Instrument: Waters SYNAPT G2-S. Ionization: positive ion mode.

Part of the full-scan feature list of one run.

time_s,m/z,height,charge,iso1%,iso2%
293,144.927,8.9e2,-,-,-
293,375.097,6.0e2,-,-,-
293,368.944,5.6e2,-,-,-
293,308.934,5.5e2,-,-,-
293,253.048,5.1e2,-,-,-
294,186.995,4.8e4,1,4,-
294,268.998,4.6e4,1,5,-
294,104.992,3.2e4,1,2,-
294,433.002,1.6e4,1,11,-
294,515.005,1.5e4,-,-,-
294,128.953,1.1e4,-,-,-
294,292.959,8.8e3,-,-,-
294,597.008,6.0e3,-,-,-
294,702.971,4.8e3,-,-,-
294,538.966,4.3e3,-,-,-
294,456.964,2.7e3,-,-,-
294,351.000,2.7e3,-,-,-
294,374.961,2.6e3,-,-,-
294,726.932,1.8e3,-,-,-
294,284.971,1.6e3,-,-,-
294,644.931,1.4e3,-,-,-
294,313.024,1.2e3,-,-,-
294,590.991,1.1e3,-,-,-
294,316.920,9.2e2,-,-,-
294,359.124,9.0e2,-,-,-
294,614.952,8.1e2,-,-,-
294,530.981,8.0e2,-,-,-
294,532.949,7.7e2,-,-,-
294,413.264,7.0e2,1,26,-
294,398.922,6.0e2,-,-,-
294,496.957,6.0e2,-,-,-
294,696.952,5.9e2,-,-,-
294,480.923,5.8e2,-,-,-
294,559.031,5.7e2,-,-,-
294,120.966,5.5e2,-,-,-
294,247.002,5.3e2,-,-,-
295,715.158,6.3e2,1,39,-
296,359.239,6.1e2,-,-,-
296,217.104,4.9e2,-,-,-
301,248.149,1.4e3,-,-,-
305,141.065,1.8e3,-,-,-
306,710.200,5.9e2,-,-,-
307,182.190,6.8e2,-,-,-
309,127.039,1.4e3,-,-,-
311,204.134,7.3e2,-,-,-
313,833.237,6.0e2,1,84,-
316,123.055,1.2e3,-,-,-
316,141.066,5.5e2,-,-,-
317,311.160,2.0e3,-,-,-
317,194.117,5.2e2,-,-,-
320,211.068,6.2e2,-,-,-
326,101.071,5.7e2,-,-,-
327,143.081,3.3e4,1,5,-
330,160.108,8.2e2,-,-,-
330,832.234,6.7e2,-,-,-
330,710.205,5.0e2,-,-,-
332,685.199,7.1e2,-,-,-
333,338.086,3.2e3,-,-,-
333,162.054,1.6e3,-,-,-
333,207.112,8.1e2,1,18,-
333,515.535,6.1e2,-,-,-
333,686.197,5.3e2,-,-,-
334,162.056,1.1e3,-,-,-
336,759.219,9.5e2,1,70,-
336,223.106,9.4e2,-,-,-
338,271.139,1.4e3,-,-,-
342,684.199,8.7e2,-,-,-
345,685.202,5.3e2,-,-,-
349,758.225,7.9e2,-,-,-
352,132.077,1.6e4,1,5,-
352,170.033,1.3e3,-,-,-
353,162.112,7.6e4,1,6,1
353,103.039,4.6e3,1,5,-
353,102.091,1.3e3,-,-,-
357,760.212,5.6e2,-,-,-
360,710.205,5.3e2,-,-,-
364,144.101,5.5e2,-,-,-
366,751.229,6.5e2,1,29,-
366,832.237,6.5e2,-,-,-
368,146.092,5.5e3,1,7,5
371,297.143,3.9e4,1,13,2
371,192.101,5.9e2,-,-,-
373,365.104,2.9e3,-,-,-
374,381.077,1.7e3,-,-,-
376,751.235,7.0e2,-,-,-
378,229.154,3.6e3,1,10,-
381,758.218,1.1e3,-,-,-
383,111.091,5.4e2,-,-,-
386,217.128,2.3e3,-,-,-
387,231.170,7.2e2,-,-,-
389,208.169,6.4e2,-,-,-
392,156.065,8.0e2,-,-,-
393,212.237,5.6e2,1,18,-
394,146.117,1.5e3,-,-,-
398,832.244,6.3e2,-,-,-
398,306.306,6.2e2,-,-,-
403,710.203,5.6e2,-,-,-
405,160.133,4.0e3,1,12,-
405,101.059,5.5e2,-,-,-
406,144.101,7.7e2,-,-,-
406,217.154,6.8e2,-,-,-
414,760.216,8.1e2,-,-,-
419,832.237,7.1e2,-,-,-
423,759.218,8.9e2,-,-,-
424,381.077,9.5e2,1,21,-
424,834.234,5.9e2,-,-,-
425,365.104,1.6e3,1,18,-
425,342.153,6.5e2,1,14,-
425,515.537,4.9e2,-,-,-
428,267.133,6.4e4,1,11,1
432,315.082,8.0e2,-,-,-
433,375.096,1.1e3,-,-,-
433,299.109,8.5e2,-,-,-
433,236.149,7.1e2,-,-,-
433,170.091,5.9e2,-,-,-
433,446.133,5.8e2,-,-,-
437,182.081,1.0e3,-,-,-
438,833.237,6.0e2,-,-,-
449,279.092,9.6e2,-,-,-
456,375.097,7.3e2,1,13,-
456,315.083,6.4e2,-,-,-
457,401.120,5.2e2,-,-,-
457,236.148,5.1e2,-,-,-
458,299.109,6.4e2,-,-,-
463,684.199,8.6e2,-,-,-
464,760.216,5.6e2,-,-,-
464,759.210,5.4e2,-,-,-
466,834.235,5.0e2,1,37,-
476,276.143,7.6e2,-,-,-
486,453.122,6.4e2,-,-,-
490,760.221,5.0e2,-,-,-
493,686.198,5.6e2,1,34,16
504,833.235,5.5e2,-,-,-
505,685.200,6.0e2,-,-,-
506,760.213,5.3e2,-,-,-
506,759.227,5.0e2,-,-,-
524,760.217,5.9e2,-,-,-
529,203.149,2.6e3,-,-,-
529,138.055,5.1e2,-,-,-
530,401.119,7.9e2,-,-,-
536,212.236,5.3e2,1,26,-
537,203.149,1.3e3,1,20,-
537,759.218,6.2e2,-,-,-
539,684.199,9.2e2,-,-,-
539,375.096,6.9e2,-,-,-
544,315.083,1.0e3,1,27,-
546,124.086,8.3e2,-,-,-
546,760.217,6.0e2,-,-,-
547,225.123,1.3e3,-,-,-
547,299.149,1.0e3,-,-,-
547,299.109,1.0e3,1,13,-
547,130.086,6.3e2,-,-,-
552,758.224,5.9e2,-,-,-
556,684.199,8.2e2,-,-,-
565,280.963,1.1e3,-,-,-
569,302.945,5.3e2,-,-,-
574,832.229,5.9e2,-,-,-
580,156.065,9.2e2,-,-,-
599,280.963,5.9e2,-,-,-
604,760.208,4.9e2,-,-,-
605,759.218,6.9e2,1,21,-
607,833.237,5.2e2,-,-,-
613,212.237,5.6e2,-,-,-
629,758.219,8.4e2,-,-,-
636,760.216,5.6e2,-,-,-
655,759.220,5.1e2,-,-,-
664,126.054,8.3e2,-,-,-
664,401.119,7.7e2,-,-,-
666,297.143,7.4e4,1,13,-
666,304.299,2.1e4,-,-,-
666,227.110,5.8e2,-,-,-
667,458.471,7.3e2,-,-,-
667,124.086,5.6e2,-,-,-
669,226.107,3.6e3,-,-,-
670,315.083,1.2e3,-,-,-
670,514.532,6.4e2,-,-,-
671,283.128,1.2e3,1,19,-
673,236.148,2.1e3,-,-,-
673,254.101,1.3e3,-,-,-
674,305.302,4.4e3,-,-,-
674,313.138,9.2e2,-,-,-
675,299.148,1.4e3,-,-,-
677,684.199,7.9e2,1,54,26
682,758.222,6.6e2,-,-,-
693,514.529,6.3e2,-,-,-
696,684.200,6.4e2,-,-,-
700,385.146,6.3e2,-,-,-
705,299.109,1.3e3,-,-,-
713,306.306,5.3e2,-,-,-
722,401.123,7.8e2,-,-,-
732,182.232,8.7e2,-,-,-
733,115.327,1.1e3,-,-,-
733,182.122,1.0e3,-,-,-
733,115.853,9.6e2,-,-,-
733,115.316,9.3e2,-,-,-
733,115.380,9.3e2,-,-,-
733,182.100,8.7e2,-,-,-
733,182.286,8.7e2,-,-,-
733,182.080,8.2e2,-,-,-
733,182.182,7.7e2,-,-,-
